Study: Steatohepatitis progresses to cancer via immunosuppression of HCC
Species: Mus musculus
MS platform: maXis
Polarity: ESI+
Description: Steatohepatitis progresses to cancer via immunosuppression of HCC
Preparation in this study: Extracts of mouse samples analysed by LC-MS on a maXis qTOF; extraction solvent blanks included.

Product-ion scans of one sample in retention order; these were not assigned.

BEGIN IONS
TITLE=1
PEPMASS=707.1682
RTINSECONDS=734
81.0711 8
98.0675 6
177.1606 7
203.1764 6
217.7925 8
219.0966 6
223.0632 9
225.0383 10
272.1548 7
286.0139 8
297.0743 11
300.0580 10
313.2726 10
357.0797 8
362.0331 18
372.1036 28
373.0835 9
373.1021 10
387.2556 8
415.2862 6
429.0874 7
447.1272 13
448.1128 14
492.7819 6
562.5117 12
563.5140 12
564.5303 9
607.3910 9
663.4442 9
664.4614 7
699.4836 7
703.5289 20
704.5174 20
705.4265 13
705.5028 14
707.1688 100
END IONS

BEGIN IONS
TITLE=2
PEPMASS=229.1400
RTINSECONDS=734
90.9765 10
115.9625 21
131.0613 16
158.0005 8
162.0455 9
184.8894 11
186.9786 14
187.0846 10
188.9756 18
199.0907 9
227.2140 9
229.1384 100
END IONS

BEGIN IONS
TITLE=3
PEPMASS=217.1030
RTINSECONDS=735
80.9465 8
161.1059 9
188.0887 8
215.1202 6
217.1023 100
END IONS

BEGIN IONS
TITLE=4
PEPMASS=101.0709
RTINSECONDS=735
98.0102 6
101.0711 100
END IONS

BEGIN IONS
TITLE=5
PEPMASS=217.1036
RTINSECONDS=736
80.9514 23
82.9448 11
90.9707 12
121.0732 14
148.9069 16
177.9582 7
187.1083 11
199.1160 5
201.1167 15
215.1092 10
217.0998 100
END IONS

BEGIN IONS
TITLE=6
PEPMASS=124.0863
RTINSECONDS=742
83.0673 2
124.0865 100
END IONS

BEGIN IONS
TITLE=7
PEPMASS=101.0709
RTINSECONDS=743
84.0451 3
101.0701 100
END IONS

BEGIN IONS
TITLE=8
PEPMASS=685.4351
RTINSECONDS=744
136.1119 4
151.1542 6
178.8807 3
184.0728 4
193.1201 4
214.1036 4
239.1063 4
275.1647 3
280.1711 6
282.2794 4
283.0351 4
289.7047 4
331.1795 6
373.8133 3
399.1809 3
404.1316 4
409.2590 3
505.0162 4
511.3830 4
544.5090 7
550.3177 4
550.4894 4
609.4996 4
632.4309 3
640.2137 5
645.3882 4
646.1433 4
647.0304 5
668.4484 4
670.4268 4
682.4963 8
683.2792 5
683.4610 12
683.5278 8
683.6298 4
685.4373 100
END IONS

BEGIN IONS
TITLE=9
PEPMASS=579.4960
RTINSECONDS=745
81.0714 24
95.0864 12
97.1014 17
99.0802 12
107.0858 13
109.1012 14
111.1187 17
121.0993 30
123.1180 15
135.1174 19
136.1177 9
137.1343 9
139.1430 10
149.1302 17
161.1305 18
163.1425 27
183.1360 9
197.1634 8
245.2256 19
263.1928 14
263.2349 75
264.2468 11
281.2452 56
299.2518 14
300.2837 10
543.4792 44
544.4749 18
559.4509 11
561.3981 11
561.4888 100
562.4849 40
563.4926 10
576.3798 12
576.4236 10
576.4906 11
577.3688 9
END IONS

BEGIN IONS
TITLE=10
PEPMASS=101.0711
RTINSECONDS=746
98.0030 8
101.0719 100
END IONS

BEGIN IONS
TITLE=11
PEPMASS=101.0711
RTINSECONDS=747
98.0081 12
101.0714 100
END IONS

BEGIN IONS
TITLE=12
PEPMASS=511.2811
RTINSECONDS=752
123.1181 9
138.0287 9
139.1124 6
142.9379 100
143.9383 5
144.9411 5
147.0135 7
160.9455 11
168.0791 5
211.1243 7
218.1139 6
232.1391 6
256.2651 17
257.2625 7
258.1869 6
259.2285 6
264.2747 5
271.9522 5
272.2502 5
280.2535 5
298.2653 5
300.2922 6
313.2404 9
335.8267 8
340.2789 6
341.3016 7
342.3800 6
358.3573 5
386.3478 6
443.3110 6
508.5531 31
509.2489 5
509.3062 10
509.4890 6
509.5408 12
511.2849 30
END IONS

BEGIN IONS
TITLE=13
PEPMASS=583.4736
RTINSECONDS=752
107.0796 8
111.1156 6
123.1214 9
126.1379 6
180.1020 6
207.1700 9
208.1769 8
215.1425 10
244.0529 7
252.2650 8
254.2802 10
257.1032 6
259.1276 6
264.2354 6
265.2855 11
274.1432 9
281.2471 10
296.3010 7
298.2431 8
301.2079 6
343.2986 6
423.3699 7
443.3143 9
492.5396 7
510.5657 7
562.4890 10
564.4655 7
579.6830 6
580.4278 12
580.4768 7
580.5201 8
580.6347 9
581.3373 8
581.4432 8
581.4956 6
583.4668 100
END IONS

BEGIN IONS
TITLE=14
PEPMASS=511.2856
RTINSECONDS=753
142.0681 5
142.9371 100
160.9505 6
181.0797 3
184.9230 3
247.1129 3
256.2652 11
261.2263 3
275.2242 3
298.2231 3
305.9882 3
312.2560 5
313.2550 5
327.2983 6
341.3107 3
491.4384 3
503.5503 6
507.0265 3
508.2638 7
508.3817 6
508.5377 22
509.4528 3
509.4874 4
509.5539 12
END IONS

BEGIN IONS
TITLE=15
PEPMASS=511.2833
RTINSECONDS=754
81.0713 3
121.1016 4
142.9376 100
144.9294 4
160.9501 5
166.1095 4
187.1462 4
207.1280 3
242.2841 3
266.2543 3
298.2610 3
304.8372 3
365.7168 3
370.3549 4
400.7365 5
445.1805 4
446.1906 4
446.7097 3
465.7220 3
494.4292 3
508.5479 18
509.2758 3
509.5487 8
511.2840 24
END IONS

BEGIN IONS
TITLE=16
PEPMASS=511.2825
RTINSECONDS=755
95.0871 5
142.9090 5
142.9383 100
144.9357 6
153.0177 4
160.9528 5
170.9075 4
175.0433 3
177.1649 3
184.8891 6
202.1205 4
215.1073 5
232.1263 4
383.2797 3
393.3363 3
411.2490 3
432.7535 5
433.3459 3
442.2498 3
495.3742 4
496.3480 4
508.3607 4
508.4969 5
508.5405 19
509.5547 13
511.2837 22
END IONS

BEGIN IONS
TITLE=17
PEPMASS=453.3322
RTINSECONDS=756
123.0785 3
142.9790 3
156.0296 3
163.0762 2
171.0097 4
176.9772 3
183.0430 13
184.0457 4
187.0411 4
188.0414 8
200.1936 3
201.1942 3
232.9175 4
233.2236 3
239.2509 5
241.1997 3
252.2328 2
311.2562 3
328.3149 2
350.2422 2
355.1346 3
355.2572 3
388.7791 4
433.2856 2
449.4324 3
450.3692 3
451.3308 7
453.3290 100
END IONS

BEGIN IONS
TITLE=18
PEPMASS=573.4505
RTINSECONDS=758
125.0181 4
127.0394 4
135.0033 6
164.9136 12
166.9252 6
180.9780 4
215.1658 5
238.8916 3
254.2391 4
266.2552 3
275.1973 4
311.3009 4
312.2437 4
312.2854 4
321.2367 8
351.2594 3
356.2834 4
405.1896 5
429.3740 4
448.3213 4
460.3772 4
462.1813 7
485.3518 4
512.1650 4
540.4681 4
552.3383 4
554.3925 5
556.5054 4
570.3872 5
570.4418 6
570.6673 5
570.7255 5
571.0575 5
571.3940 8
571.5058 4
573.4477 100
END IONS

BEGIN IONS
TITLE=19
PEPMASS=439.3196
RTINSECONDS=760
85.0301 10
95.0833 5
101.0733 10
124.1192 9
141.0134 10
173.0185 58
177.0107 8
177.0879 7
184.8880 15
221.1072 7
223.1306 10
245.1485 13
256.2221 11
269.1376 10
273.2585 5
279.2376 11
287.2371 6
301.1270 9
322.2449 10
322.8588 9
336.0949 9
350.0699 8
367.0608 5
371.8272 6
392.2037 6
397.3481 7
400.7354 11
403.2452 11
425.3829 13
431.2764 7
434.3897 8
436.3865 5
437.0019 15
437.2896 10
437.7390 13
439.3218 100
END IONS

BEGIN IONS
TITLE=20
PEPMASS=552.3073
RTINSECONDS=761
121.1024 6
122.1036 4
124.0746 4
137.1094 4
142.9125 4
142.9377 100
149.1131 5
155.1727 4
203.1803 4
263.2552 4
280.2567 4
281.1339 5
282.2486 10
299.2558 6
339.2392 5
384.7330 5
435.2200 4
497.2844 8
498.2949 6
499.2844 4
510.3856 5
511.2799 42
512.2753 7
512.3151 7
513.2419 5
516.3643 4
528.3866 5
529.2936 13
531.4604 6
531.4885 5
533.4520 4
534.4955 7
536.9894 5
549.4168 7
549.4584 4
550.6042 5
END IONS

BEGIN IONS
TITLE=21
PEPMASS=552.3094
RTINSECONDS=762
85.1027 5
111.9987 4
121.1007 6
142.9002 5
142.9372 100
144.9377 5
145.0873 8
160.9493 13
168.9415 4
198.0877 5
233.2226 5
241.1924 5
250.2541 5
262.2533 10
281.2481 5
298.3464 4
321.1567 4
495.2512 4
497.2826 12
498.2890 4
510.9504 4
511.2798 57
512.2568 4
512.2998 9
527.9890 5
528.9968 5
529.2830 19
531.4706 5
532.9791 4
533.4020 4
534.2960 5
536.5201 4
549.3867 4
549.4137 5
550.4152 4
550.6328 7
END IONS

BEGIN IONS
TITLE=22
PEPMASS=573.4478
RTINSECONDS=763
111.1072 5
135.1167 5
153.1256 4
164.9176 8
166.9173 4
202.8875 4
224.1470 4
231.1162 8
263.1291 4
264.1836 5
268.2860 5
270.2326 7
280.1674 4
283.2559 4
293.2194 12
316.1925 4
363.2539 4
364.1751 5
407.4322 4
415.3606 6
429.3000 4
431.9456 3
459.3728 5
484.3338 4
487.4533 3
488.4553 4
494.8079 5
529.9993 4
553.3546 7
554.4899 8
558.1444 4
570.6772 6
570.7195 20
571.0531 19
571.3882 10
573.4462 100
END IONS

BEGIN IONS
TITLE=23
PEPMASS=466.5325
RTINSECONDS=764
80.9485 1
97.0983 1
115.0765 2
127.0139 1
132.1047 1
133.9404 1
136.1085 1
156.0059 1
177.0536 4
183.0418 3
201.1596 2
221.1127 2
239.1479 2
245.1430 1
245.2221 1
247.1788 1
248.1357 1
252.8582 1
264.8459 2
269.0259 1
296.8820 1
303.1346 2
313.0952 1
313.2737 3
322.0070 2
323.6843 2
352.7957 2
398.3642 1
399.1638 1
404.3286 1
429.2509 1
430.3979 1
430.9380 1
449.7512 1
463.3042 2
466.5344 100
END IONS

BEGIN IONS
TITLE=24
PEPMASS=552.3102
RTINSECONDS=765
110.1046 8
125.1330 12
142.9359 100
145.0828 9
160.9588 12
183.0426 9
184.0718 14
190.8893 9
209.0777 11
250.2581 13
252.2624 11
268.1218 10
296.2862 10
327.2017 14
337.1266 12
355.1571 9
364.1715 8
382.2066 8
417.2520 12
420.7706 14
450.4642 8
457.2803 10
493.0474 8
509.2782 10
510.8742 9
511.2778 100
512.2791 31
516.4662 9
524.4614 10
527.9895 10
529.2990 10
530.2859 12
548.3954 10
550.3029 9
550.4299 10
550.6306 45
END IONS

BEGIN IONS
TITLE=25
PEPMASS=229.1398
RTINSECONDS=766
74.9228 6
142.9896 7
148.0893 7
162.0166 6
163.9637 11
184.8873 9
188.0903 4
189.1094 6
229.1394 100
END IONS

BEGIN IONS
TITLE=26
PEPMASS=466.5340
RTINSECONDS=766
101.0719 3
132.9970 2
137.1281 2
188.9024 2
275.1533 2
312.1051 2
325.1224 2
359.8188 2
379.3084 2
391.3971 2
393.2145 3
394.4081 3
398.2368 1
419.6509 1
423.0606 2
430.3886 2
437.3155 2
464.2245 2
464.2880 2
464.3904 1
464.4256 2
464.4857 2
466.5341 100
END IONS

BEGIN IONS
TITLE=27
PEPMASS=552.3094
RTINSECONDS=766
142.9378 100
144.9432 6
145.0922 4
165.0894 4
183.1243 5
250.2463 4
262.2651 7
269.1797 3
298.3448 4
310.1390 4
365.3097 5
368.9547 6
381.1577 5
394.1425 4
418.3424 6
429.3849 4
447.5090 6
484.2450 3
489.3940 6
497.2799 8
510.5705 4
511.2825 57
511.7971 4
512.2849 5
517.4666 3
529.2895 8
530.3057 7
533.4448 4
533.4998 3
534.4898 4
549.2507 4
549.4047 4
549.4388 5
549.5101 6
550.5381 5
550.6322 16
END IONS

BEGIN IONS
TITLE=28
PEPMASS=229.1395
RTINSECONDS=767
104.9513 8
145.9570 7
160.9984 6
163.9646 8
170.1156 6
174.1132 7
184.8890 5
185.0350 6
186.9822 16
189.1143 7
201.0421 4
229.1357 100
END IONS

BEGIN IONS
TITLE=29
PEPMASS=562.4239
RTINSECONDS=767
158.0951 3
196.1119 5
198.0828 3
201.2431 4
264.2624 8
265.2719 5
278.1172 4
280.0941 5
282.2767 3
294.1093 23
295.1200 9
296.1253 4
308.1252 14
309.1366 5
310.2385 3
322.1385 3
350.1728 5
353.1896 3
364.1894 5
378.2054 9
386.3159 3
406.2131 3
406.2440 4
407.2122 4
420.2505 3
542.4980 16
543.4903 8
546.4041 6
559.3104 4
559.3751 8
559.4561 9
559.5373 5
560.4704 4
560.5101 3
560.5328 4
562.4251 100
END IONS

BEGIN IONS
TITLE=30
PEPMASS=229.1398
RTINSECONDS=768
90.9771 7
119.9774 5
130.0857 5
145.9536 6
149.0952 5
163.9632 10
169.1434 4
184.1738 8
184.8863 5
187.9881 4
188.1150 8
229.1407 100
END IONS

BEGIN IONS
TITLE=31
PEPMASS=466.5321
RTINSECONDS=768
95.0872 3
99.1181 2
175.1490 3
183.0312 3
184.8819 4
201.1127 2
202.9810 3
214.2487 3
284.8182 3
301.1436 4
309.1339 2
313.2701 1
314.2822 1
384.7493 2
386.1449 2
403.0218 2
421.2055 2
423.2856 3
439.2732 2
440.0640 3
444.9881 3
455.8095 6
461.5471 2
463.2948 4
466.5317 100
END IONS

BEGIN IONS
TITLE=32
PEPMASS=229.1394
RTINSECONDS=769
90.9751 6
117.9582 5
128.9595 5
145.9570 7
147.0959 5
170.1019 4
176.1830 10
229.1396 100
END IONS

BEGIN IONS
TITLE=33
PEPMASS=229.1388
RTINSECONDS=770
90.9735 5
117.0592 11
145.9553 6
148.0862 8
162.9061 6
172.0897 7
173.0606 6
181.9671 7
186.9767 10
187.1016 6
188.9687 8
189.1167 7
211.1095 6
211.1330 13
229.1386 100
END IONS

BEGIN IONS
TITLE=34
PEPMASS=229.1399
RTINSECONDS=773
115.9610 6
119.9737 14
148.0869 10
149.0710 10
184.8826 20
186.9786 6
204.1007 13
204.9902 5
229.1382 100
END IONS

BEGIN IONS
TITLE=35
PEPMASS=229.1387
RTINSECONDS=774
105.0470 3
119.9738 4
129.9679 4
130.0911 6
141.1082 3
144.0814 3
145.0023 2
145.9529 4
148.0884 3
181.9788 3
184.8842 6
186.9805 8
204.1010 3
211.1236 3
226.9130 3
229.1385 100
END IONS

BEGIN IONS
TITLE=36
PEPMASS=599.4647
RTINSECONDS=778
81.0648 5
89.0616 6
95.0832 5
109.0748 6
123.1129 4
137.1307 4
142.9439 5
144.9308 5
145.1019 5
147.1184 9
170.0828 5
181.0950 6
199.1046 4
220.0185 5
228.1049 4
232.1300 5
284.1972 6
294.2159 5
301.2185 24
314.2770 4
319.2273 7
321.2333 19
322.2404 4
333.1785 5
393.1440 5
411.3559 5
508.5537 5
533.2986 4
539.4514 6
556.9029 4
557.4921 4
561.0387 4
597.4549 13
597.5306 20
597.6324 5
599.4615 100
END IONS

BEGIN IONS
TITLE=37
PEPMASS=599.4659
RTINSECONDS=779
90.9771 11
121.1020 10
123.1199 7
143.9690 10
153.0987 8
201.1643 9
203.1040 9
234.9712 7
238.0824 8
255.0235 8
278.9964 10
292.2661 8
301.2162 13
310.1231 7
320.1140 9
321.2389 39
322.2544 11
341.3560 13
377.3115 11
466.5079 9
496.8855 10
514.2886 8
554.0131 9
578.4066 8
581.6171 8
582.3599 8
585.5016 10
589.7980 9
596.3887 12
596.4496 10
597.3162 7
597.3400 10
597.4324 16
597.5320 52
597.9121 12
599.4704 100
END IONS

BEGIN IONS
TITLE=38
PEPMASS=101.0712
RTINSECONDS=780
88.5017 4
98.0061 5
101.0718 100
END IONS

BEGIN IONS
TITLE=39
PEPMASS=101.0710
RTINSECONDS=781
100.0785 15
100.1017 9
100.5118 6
101.0709 100
END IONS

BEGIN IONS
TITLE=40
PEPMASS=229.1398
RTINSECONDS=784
90.9770 6
119.9689 6
145.9452 8
149.0691 5
150.0740 5
158.9581 7
165.9597 4
168.1035 6
173.1061 4
182.9799 5
184.8831 7
186.9210 3
186.9736 6
190.9054 7
227.1505 4
229.1373 100
END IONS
